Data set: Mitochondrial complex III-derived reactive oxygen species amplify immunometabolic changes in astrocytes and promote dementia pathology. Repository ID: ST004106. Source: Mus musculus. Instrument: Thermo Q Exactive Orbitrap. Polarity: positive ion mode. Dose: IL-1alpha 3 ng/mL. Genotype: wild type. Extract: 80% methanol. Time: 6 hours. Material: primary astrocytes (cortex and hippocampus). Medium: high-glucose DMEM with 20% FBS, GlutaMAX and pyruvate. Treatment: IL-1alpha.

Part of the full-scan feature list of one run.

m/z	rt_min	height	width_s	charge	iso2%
341.043	10.59	1.7e5	6	-	-
139.086	10.59	1.5e5	13	-	-
87.044	10.61	2.8e5	11	-	-
603.063	10.61	2.2e5	22	-	-
130.038	10.61	2.0e5	16	-	-
418.552	10.61	1.9e5	16	-	-
714.562	10.61	1.8e5	7	-	-
86.060	10.63	3.1e5	27	-	-
311.116	10.63	1.8e5	19	-	-
75.031	10.63	1.4e5	6	-	-
447.050	10.63	1.4e5	14	-	-
179.074	10.63	1.2e5	17	-	-
234.040	10.63	1.2e5	7	-	-
549.064	10.65	1.2e5	12	-	-
246.976	10.65	1.1e5	18	-	-
718.024	10.65	4.8e4	6	-	-
166.097	10.67	1.3e5	313	-	-
420.550	10.67	1.2e5	5	-	-
553.557	10.67	1.1e5	8	-	-
275.095	10.67	8.2e4	6	-	-
319.132	10.71	7.5e4	26	-	-
183.033	10.71	6.9e4	9	-	-
289.929	10.71	6.6e4	8	-	-
143.003	10.71	5.5e4	7	-	-
106.050	10.73	3.2e5	4	-	-
313.983	10.73	8.9e4	7	-	-
302.070	10.73	8.2e4	9	-	-
90.091	10.73	7.6e4	8	-	-
294.118	10.73	6.2e4	9	-	-
259.190	10.73	5.3e4	9	-	-
223.081	10.73	5.0e4	6	-	-
542.067	10.75	1.5e5	12	-	-
148.096	10.75	1.2e5	31	-	-
116.143	10.75	7.2e4	6	-	-
546.026	10.75	6.6e4	8	-	-
116.034	10.77	1.6e5	13	-	-
364.059	10.77	1.5e5	9	2	-
200.962	10.77	1.4e5	18	-	-
564.036	10.77	1.4e5	11	-	-
197.007	10.77	9.0e4	17	-	-
152.070	10.77	5.2e4	5	-	-
184.030	10.79	3.0e5	37	-	-
180.061	10.79	2.1e5	11	-	-
87.055	10.79	2.0e5	12	-	-
168.043	10.79	1.9e5	11	-	-
73.789	10.79	1.7e5	12	-	-
343.546	10.79	1.5e5	12	-	-
201.054	10.79	1.4e5	9	-	-
157.060	10.79	8.6e4	7	-	-
323.548	10.79	7.4e4	7	-	-
198.088	10.79	7.3e4	15	-	-
73.788	10.79	6.5e4	12	-	-
111.044	10.79	6.1e4	8	-	-
686.097	10.81	3.9e5	13	1	-
74.060	10.81	3.8e5	25	-	-
675.101	10.81	3.6e5	7	2	-
462.058	10.81	2.7e5	8	1	-
198.965	10.81	2.0e5	14	-	-
175.012	10.81	1.6e5	8	-	-
452.074	10.81	1.2e5	8	-	-
161.092	10.81	1.0e5	15	-	-
371.550	10.81	1.0e5	7	-	-
392.047	10.81	1.0e5	6	-	-
708.075	10.81	7.8e4	4	-	-
125.082	10.81	5.0e4	7	-	-
122.070	10.81	3.9e4	12	-	-
156.070	10.82	2.3e5	8	-	-
313.064	10.82	2.2e5	9	-	-
323.144	10.82	1.9e5	11	-	-
145.061	10.82	1.2e5	12	-	-
413.102	10.82	1.1e5	9	-	-
141.006	10.82	9.8e4	23	-	-
237.011	10.82	9.2e4	9	-	-
240.049	10.82	6.6e4	9	-	-
145.049	10.82	5.9e4	6	-	-
118.082	10.82	5.2e4	9	-	-
146.045	10.84	2.9e5	12	-	-
390.049	10.84	2.5e5	9	2	-
204.134	10.84	1.9e5	14	-	-
298.053	10.84	1.6e5	11	-	-
210.087	10.84	1.5e5	13	-	-
77.036	10.84	1.4e5	8	-	-
221.088	10.84	1.4e5	8	-	-
189.087	10.84	1.2e5	13	-	-
901.149	10.84	1.2e5	11	-	-
274.009	10.84	1.2e5	11	-	-
793.616	10.84	1.0e5	5	-	-
181.108	10.84	9.4e4	8	-	-
146.081	10.84	8.7e4	19	-	-
288.118	10.84	8.4e4	14	-	-
207.081	10.84	8.2e4	11	-	-
221.038	10.84	8.1e4	6	-	-
80.948	10.84	7.9e4	9	-	-
153.050	10.84	7.2e4	18	-	-
112.050	10.84	6.6e4	9	-	-
291.118	10.86	3.9e5	12	-	-
249.095	10.86	3.3e5	12	-	-
155.042	10.86	3.0e5	13	-	-
288.105	10.86	2.5e5	12	-	-
569.588	10.86	1.8e5	8	2	-
